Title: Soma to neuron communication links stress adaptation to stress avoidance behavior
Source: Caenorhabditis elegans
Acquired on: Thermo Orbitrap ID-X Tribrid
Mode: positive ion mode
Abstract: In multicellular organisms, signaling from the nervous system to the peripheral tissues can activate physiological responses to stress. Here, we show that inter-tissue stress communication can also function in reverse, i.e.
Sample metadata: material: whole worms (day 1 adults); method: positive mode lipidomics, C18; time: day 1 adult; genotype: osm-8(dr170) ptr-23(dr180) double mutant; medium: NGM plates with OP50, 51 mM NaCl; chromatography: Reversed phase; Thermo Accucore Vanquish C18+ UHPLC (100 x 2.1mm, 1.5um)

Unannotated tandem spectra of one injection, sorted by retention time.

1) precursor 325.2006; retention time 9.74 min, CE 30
peakList = [(56.696, 81.6), (160.444, 100.0)]

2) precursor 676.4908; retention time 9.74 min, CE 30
peakList = [(184.073, 28.1), (232.108, 14.7), (535.470, 100.0)]

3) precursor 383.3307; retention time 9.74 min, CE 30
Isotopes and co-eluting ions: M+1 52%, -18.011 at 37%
peakList = [(67.893, 26.5), (72.950, 25.6), (122.049, 24.5), (191.085, 24.3), (211.900, 24.2), (383.330, 100.0)]

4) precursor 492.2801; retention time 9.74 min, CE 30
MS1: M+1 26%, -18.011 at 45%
peakList = [(57.206, 83.1), (68.867, 79.3), (83.928, 100.0), (84.168, 83.6), (303.214, 92.3)]

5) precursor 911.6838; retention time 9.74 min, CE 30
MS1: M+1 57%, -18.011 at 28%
peakList = [(170.072, 7.6), (184.073, 100.0), (197.894, 6.2), (204.155, 9.5), (299.100, 7.5), (345.789, 7.4), (440.197, 7.9), (491.322, 6.8), (609.374, 7.5)]

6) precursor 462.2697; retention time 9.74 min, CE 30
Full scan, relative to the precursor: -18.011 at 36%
peakList = [(51.917, 100.0), (106.848, 89.5), (145.882, 93.3), (251.215, 98.1)]

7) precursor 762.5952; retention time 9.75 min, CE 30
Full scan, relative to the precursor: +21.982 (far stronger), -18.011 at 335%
peakList = [(184.074, 100.0), (265.889, 33.1), (319.388, 35.2), (323.216, 34.0), (703.872, 30.5)]

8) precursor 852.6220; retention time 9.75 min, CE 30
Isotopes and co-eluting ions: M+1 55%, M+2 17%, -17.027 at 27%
peakList = [(184.073, 100.0), (794.564, 7.3)]

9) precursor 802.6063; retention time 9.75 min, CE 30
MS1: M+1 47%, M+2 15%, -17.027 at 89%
peakList = [(86.096, 5.0), (96.938, 2.4), (133.869, 2.3), (167.884, 2.3), (184.073, 100.0), (226.827, 2.3), (276.018, 2.1), (308.271, 2.3), (744.558, 7.4)]

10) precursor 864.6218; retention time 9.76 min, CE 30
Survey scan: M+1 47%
peakList = [(171.124, 3.9), (184.073, 100.0), (247.755, 4.2), (691.496, 4.3), (717.333, 3.6), (797.024, 3.9)]

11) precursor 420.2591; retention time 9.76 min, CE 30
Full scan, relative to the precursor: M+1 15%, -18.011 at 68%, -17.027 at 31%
peakList = [(99.044, 89.4), (147.928, 95.6), (283.006, 84.4), (318.135, 100.0)]

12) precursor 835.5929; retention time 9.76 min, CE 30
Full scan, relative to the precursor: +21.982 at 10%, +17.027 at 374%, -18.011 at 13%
peakList = [(124.999, 2.5), (184.073, 100.0), (185.077, 29.0), (186.078, 16.9), (835.601, 2.3)]

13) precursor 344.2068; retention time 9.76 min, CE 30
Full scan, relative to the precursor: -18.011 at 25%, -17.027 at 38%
peakList = [(68.783, 81.3), (97.435, 100.0), (117.334, 86.7), (178.091, 85.8), (215.299, 84.7), (221.166, 87.8), (313.160, 90.5)]

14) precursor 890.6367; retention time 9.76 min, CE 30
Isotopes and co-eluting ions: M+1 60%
peakList = [(122.947, 3.0), (131.970, 3.2), (184.073, 100.0), (221.018, 2.9), (832.588, 5.4)]

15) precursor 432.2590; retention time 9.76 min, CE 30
peakList = [(62.002, 46.1), (88.112, 100.0), (119.086, 52.1), (170.005, 47.2), (267.798, 51.6)]

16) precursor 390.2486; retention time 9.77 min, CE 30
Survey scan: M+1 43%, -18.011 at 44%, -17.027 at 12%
peakList = [(95.940, 13.6), (127.097, 14.1), (149.023, 100.0), (306.349, 12.3)]

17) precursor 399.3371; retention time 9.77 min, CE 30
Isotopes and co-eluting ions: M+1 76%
peakList = [(53.300, 7.3), (70.522, 8.4), (91.422, 7.9), (133.076, 100.0)]

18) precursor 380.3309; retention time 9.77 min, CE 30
peakList = [(59.934, 11.7), (65.124, 11.1), (65.662, 10.9), (92.452, 10.1), (101.495, 11.1), (170.228, 9.9), (242.579, 11.0), (252.704, 12.0), (380.330, 100.0)]

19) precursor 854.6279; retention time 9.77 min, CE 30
peakList = [(93.070, 6.1), (146.981, 75.6), (156.069, 5.1), (184.074, 14.2), (649.517, 5.5), (650.524, 9.6), (671.496, 21.5), (672.505, 100.0), (673.511, 6.6), (787.158, 5.6), (793.906, 4.3), (796.493, 27.7)]

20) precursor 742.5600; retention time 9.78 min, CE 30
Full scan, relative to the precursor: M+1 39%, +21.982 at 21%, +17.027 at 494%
peakList = [(95.086, 17.1), (112.900, 12.3), (146.982, 21.3), (184.073, 54.2), (223.221, 11.1), (570.547, 100.0)]

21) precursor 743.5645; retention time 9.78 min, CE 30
peakList = [(86.096, 2.7), (184.073, 100.0)]

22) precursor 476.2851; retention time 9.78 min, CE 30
peakList = [(67.044, 74.3), (81.862, 74.7), (91.621, 85.8), (208.166, 80.4), (434.636, 100.0)]

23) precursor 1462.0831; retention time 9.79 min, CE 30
peakList = [(184.053, 4.8), (184.073, 100.0), (289.881, 2.8), (718.535, 5.7), (744.555, 9.7), (826.922, 2.7), (1173.113, 2.3)]

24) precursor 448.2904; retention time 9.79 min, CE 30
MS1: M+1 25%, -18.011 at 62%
peakList = [(88.112, 100.0), (97.065, 51.3), (109.067, 31.5), (206.800, 34.5), (309.874, 28.2), (383.920, 33.7), (388.895, 30.0)]

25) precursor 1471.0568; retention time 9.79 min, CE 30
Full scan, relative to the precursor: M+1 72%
peakList = [(180.483, 9.6), (184.073, 100.0), (335.423, 9.5), (1155.621, 9.5), (1363.597, 11.5)]

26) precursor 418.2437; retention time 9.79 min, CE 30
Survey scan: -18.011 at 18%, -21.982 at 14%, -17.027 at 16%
peakList = [(52.051, 76.2), (71.915, 69.5), (88.112, 100.0), (236.801, 75.2), (243.076, 81.0)]

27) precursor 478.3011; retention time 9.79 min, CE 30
peakList = [(60.094, 29.0), (64.596, 27.8), (73.342, 30.2), (88.112, 100.0), (98.586, 28.6), (137.763, 26.9), (162.546, 31.2), (205.070, 31.4)]

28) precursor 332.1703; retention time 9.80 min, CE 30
peakList = [(86.793, 100.0), (88.112, 96.9), (99.770, 87.3), (134.551, 90.9)]

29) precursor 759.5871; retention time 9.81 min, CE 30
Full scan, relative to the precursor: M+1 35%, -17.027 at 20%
peakList = [(184.073, 72.4), (185.076, 24.3), (186.078, 16.1), (570.547, 100.0), (725.096, 10.9)]

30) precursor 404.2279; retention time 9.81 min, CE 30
peakList = [(56.121, 68.1), (66.773, 67.9), (88.112, 100.0), (113.475, 83.7), (155.478, 86.6), (205.477, 75.4), (211.088, 84.9), (317.239, 77.7)]

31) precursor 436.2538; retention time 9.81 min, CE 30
peakList = [(51.913, 32.5), (102.060, 22.4), (149.023, 100.0), (399.412, 23.1)]

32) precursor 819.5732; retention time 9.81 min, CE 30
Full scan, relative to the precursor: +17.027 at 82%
peakList = [(86.096, 5.0), (125.000, 2.1), (184.073, 100.0), (185.077, 2.7)]

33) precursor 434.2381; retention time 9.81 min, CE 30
peakList = [(69.879, 79.7), (73.910, 70.9), (88.112, 100.0), (163.809, 65.9), (227.753, 79.2), (413.697, 67.0)]

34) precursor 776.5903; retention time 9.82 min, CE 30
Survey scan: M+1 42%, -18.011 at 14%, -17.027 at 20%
peakList = [(109.102, 4.2), (110.848, 5.1), (167.046, 4.6), (184.073, 100.0), (347.713, 4.1), (392.876, 4.9), (718.537, 6.8)]

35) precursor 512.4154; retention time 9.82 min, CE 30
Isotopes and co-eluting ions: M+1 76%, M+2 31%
peakList = [(89.059, 100.0), (96.980, 34.1), (133.086, 54.5), (391.817, 35.0), (397.156, 36.8)]

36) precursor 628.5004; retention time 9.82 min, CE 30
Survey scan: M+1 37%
peakList = [(151.149, 34.0), (172.118, 33.9), (195.138, 100.0), (624.325, 33.4)]

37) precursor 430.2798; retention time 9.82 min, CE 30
peakList = [(73.946, 55.3), (88.112, 100.0), (102.127, 61.3), (378.970, 58.8)]

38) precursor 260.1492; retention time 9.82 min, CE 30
peakList = [(51.705, 100.0), (54.872, 88.8), (68.514, 92.8), (83.776, 94.3), (87.655, 89.1), (96.772, 86.7), (159.831, 89.6), (163.819, 94.7)]

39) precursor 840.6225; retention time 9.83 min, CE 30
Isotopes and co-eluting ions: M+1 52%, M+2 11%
peakList = [(184.073, 100.0), (782.573, 4.4)]

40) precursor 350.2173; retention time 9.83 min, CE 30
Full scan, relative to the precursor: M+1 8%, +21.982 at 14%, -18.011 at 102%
peakList = [(74.941, 86.1), (87.812, 97.7), (122.870, 100.0), (231.557, 83.2), (281.412, 94.1)]

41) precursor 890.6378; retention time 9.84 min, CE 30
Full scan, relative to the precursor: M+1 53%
peakList = [(157.144, 9.2), (184.073, 100.0), (185.077, 14.0), (186.078, 9.7), (743.696, 9.0)]

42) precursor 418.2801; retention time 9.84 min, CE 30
peakList = [(50.394, 43.3), (61.751, 48.4), (88.112, 100.0), (268.321, 60.5), (272.366, 47.0)]

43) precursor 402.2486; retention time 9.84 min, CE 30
peakList = [(50.118, 54.3), (54.431, 67.7), (75.546, 57.0), (87.245, 57.9), (88.112, 100.0), (120.108, 53.3), (186.426, 56.7), (254.632, 53.8)]

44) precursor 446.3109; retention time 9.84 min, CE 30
peakList = [(66.723, 52.5), (88.112, 100.0), (308.959, 57.1)]

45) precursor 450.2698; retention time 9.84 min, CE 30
peakList = [(50.252, 37.1), (54.673, 40.2), (64.401, 41.1), (88.112, 100.0), (98.814, 59.8), (111.302, 44.0), (120.400, 50.0), (311.294, 57.2), (340.486, 45.2), (394.373, 47.9)]

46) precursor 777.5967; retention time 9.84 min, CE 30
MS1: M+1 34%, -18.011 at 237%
peakList = [(86.097, 11.1), (146.982, 18.5), (184.073, 100.0), (314.135, 9.8), (506.760, 10.2)]

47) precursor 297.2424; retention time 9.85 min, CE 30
peakList = [(67.576, 80.1), (103.223, 97.9), (151.501, 78.3), (152.352, 100.0)]

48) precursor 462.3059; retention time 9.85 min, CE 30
peakList = [(66.952, 100.0), (88.111, 99.0), (133.049, 93.2), (452.180, 74.3)]

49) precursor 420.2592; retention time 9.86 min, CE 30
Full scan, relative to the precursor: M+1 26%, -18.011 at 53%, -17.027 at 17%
peakList = [(59.061, 100.0), (59.871, 90.4), (187.154, 96.0), (253.560, 90.3), (288.649, 94.8), (354.497, 77.9)]

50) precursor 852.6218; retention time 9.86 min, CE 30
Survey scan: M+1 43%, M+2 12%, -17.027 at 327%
peakList = [(96.084, 4.5), (130.067, 4.4), (184.073, 100.0), (184.795, 5.5), (208.950, 4.4), (497.488, 4.6), (794.576, 5.6)]

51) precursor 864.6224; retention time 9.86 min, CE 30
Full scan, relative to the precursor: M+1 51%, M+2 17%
peakList = [(168.847, 4.5), (172.051, 4.6), (184.073, 100.0), (482.923, 4.6)]

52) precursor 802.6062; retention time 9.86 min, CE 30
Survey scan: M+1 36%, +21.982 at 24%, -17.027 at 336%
peakList = [(130.963, 7.9), (184.073, 100.0), (226.299, 9.7)]

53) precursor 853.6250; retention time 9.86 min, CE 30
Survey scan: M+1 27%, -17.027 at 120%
peakList = [(93.070, 2.7), (146.982, 48.1), (184.073, 28.2), (649.517, 10.2), (671.500, 100.0), (795.490, 23.1)]

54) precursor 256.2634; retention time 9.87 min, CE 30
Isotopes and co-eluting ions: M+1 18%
peakList = [(62.631, 17.5), (66.365, 24.4), (67.653, 19.5), (147.589, 17.3), (180.266, 19.5), (256.264, 100.0)]

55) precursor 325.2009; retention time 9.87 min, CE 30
peakList = [(50.663, 72.5), (58.070, 72.0), (68.531, 100.0), (82.343, 67.1), (120.844, 70.2), (129.244, 75.7), (130.620, 65.1), (133.499, 76.9), (236.605, 71.8), (259.612, 75.1)]

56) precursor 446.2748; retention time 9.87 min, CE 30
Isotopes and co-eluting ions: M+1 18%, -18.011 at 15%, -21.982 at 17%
peakList = [(58.289, 85.4), (71.147, 100.0), (84.505, 99.6), (110.725, 89.2), (129.589, 82.9), (199.267, 90.1), (234.148, 86.2), (248.459, 99.4)]

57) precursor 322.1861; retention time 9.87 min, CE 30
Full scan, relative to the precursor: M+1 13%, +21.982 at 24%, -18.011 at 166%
peakList = [(80.897, 98.3), (93.364, 94.2), (125.559, 88.3), (183.469, 99.5), (267.557, 100.0)]

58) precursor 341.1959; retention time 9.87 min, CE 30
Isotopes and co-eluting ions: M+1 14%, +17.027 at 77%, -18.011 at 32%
peakList = [(64.239, 78.7), (123.708, 100.0), (161.127, 89.6), (219.277, 86.8), (234.862, 92.8)]

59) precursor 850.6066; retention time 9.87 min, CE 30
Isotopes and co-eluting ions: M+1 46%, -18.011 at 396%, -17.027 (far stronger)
peakList = [(105.860, 13.2), (170.058, 33.0), (184.074, 23.2), (206.827, 10.2), (268.780, 13.6), (339.290, 40.6), (469.842, 10.4), (623.503, 100.0)]

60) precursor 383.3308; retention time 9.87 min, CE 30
peakList = [(57.802, 21.7), (64.854, 22.1), (115.082, 22.3), (118.870, 22.0), (383.331, 100.0)]

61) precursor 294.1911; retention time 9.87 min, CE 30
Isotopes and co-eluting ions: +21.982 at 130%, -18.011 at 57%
peakList = [(51.884, 100.0), (81.314, 90.7)]

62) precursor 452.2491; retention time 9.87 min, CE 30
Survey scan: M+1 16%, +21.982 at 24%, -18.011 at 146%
peakList = [(155.181, 92.0), (157.203, 84.2), (225.005, 94.2), (239.149, 100.0)]

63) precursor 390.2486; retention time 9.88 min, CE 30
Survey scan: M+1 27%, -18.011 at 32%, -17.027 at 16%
peakList = [(149.023, 100.0), (164.151, 11.8), (167.033, 14.6), (204.862, 10.9), (239.783, 11.8), (375.886, 12.4)]

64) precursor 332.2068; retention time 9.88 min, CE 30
peakList = [(51.683, 100.0), (52.253, 82.5), (110.584, 87.0), (266.447, 100.0), (277.160, 81.2), (307.312, 83.9)]

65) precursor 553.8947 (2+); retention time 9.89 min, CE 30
peakList = [(123.117, 50.0), (163.353, 16.7), (169.149, 15.9), (202.108, 43.8), (228.477, 18.0), (258.694, 17.1), (284.186, 38.2), (340.320, 98.1), (341.324, 28.6), (353.296, 17.1), (353.795, 21.9), (453.844, 100.0), (454.345, 63.7), (485.288, 45.2), (553.894, 98.3), (685.396, 34.1), (866.646, 18.7), (994.074, 19.5)]

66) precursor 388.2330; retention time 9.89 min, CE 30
peakList = [(62.484, 25.1), (62.542, 30.7), (88.112, 100.0), (102.250, 28.4), (102.914, 26.7), (111.864, 27.2), (262.674, 35.1)]

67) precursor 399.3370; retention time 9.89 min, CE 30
peakList = [(53.914, 35.4), (74.941, 41.2), (80.073, 41.3), (133.076, 100.0), (195.800, 39.0), (317.191, 37.7)]

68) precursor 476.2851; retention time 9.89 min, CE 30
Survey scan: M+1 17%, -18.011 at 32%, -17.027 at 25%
peakList = [(100.037, 80.4), (261.002, 92.9), (261.045, 81.7), (400.085, 100.0)]

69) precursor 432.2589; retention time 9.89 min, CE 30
peakList = [(56.168, 29.1), (67.764, 36.9), (88.112, 100.0), (151.276, 33.0), (332.922, 32.4), (355.281, 32.3)]

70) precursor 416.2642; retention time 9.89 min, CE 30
peakList = [(57.893, 56.6), (66.911, 59.3), (88.112, 100.0), (128.070, 60.8), (271.016, 60.5)]

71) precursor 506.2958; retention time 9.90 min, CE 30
peakList = [(79.892, 51.1), (88.112, 100.0), (107.086, 49.7), (437.999, 48.9)]

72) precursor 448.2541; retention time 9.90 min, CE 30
peakList = [(88.112, 100.0), (91.051, 30.5), (139.152, 28.8), (162.066, 30.9), (163.872, 29.7), (183.213, 30.7)]

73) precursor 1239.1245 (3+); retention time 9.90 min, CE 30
peakList = [(306.980, 14.9), (350.861, 12.2), (1239.125, 100.0), (1686.885, 17.2), (1737.264, 13.9)]

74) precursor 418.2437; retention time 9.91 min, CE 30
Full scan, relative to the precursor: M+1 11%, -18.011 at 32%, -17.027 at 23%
peakList = [(88.112, 100.0), (254.005, 60.5), (392.357, 63.2)]
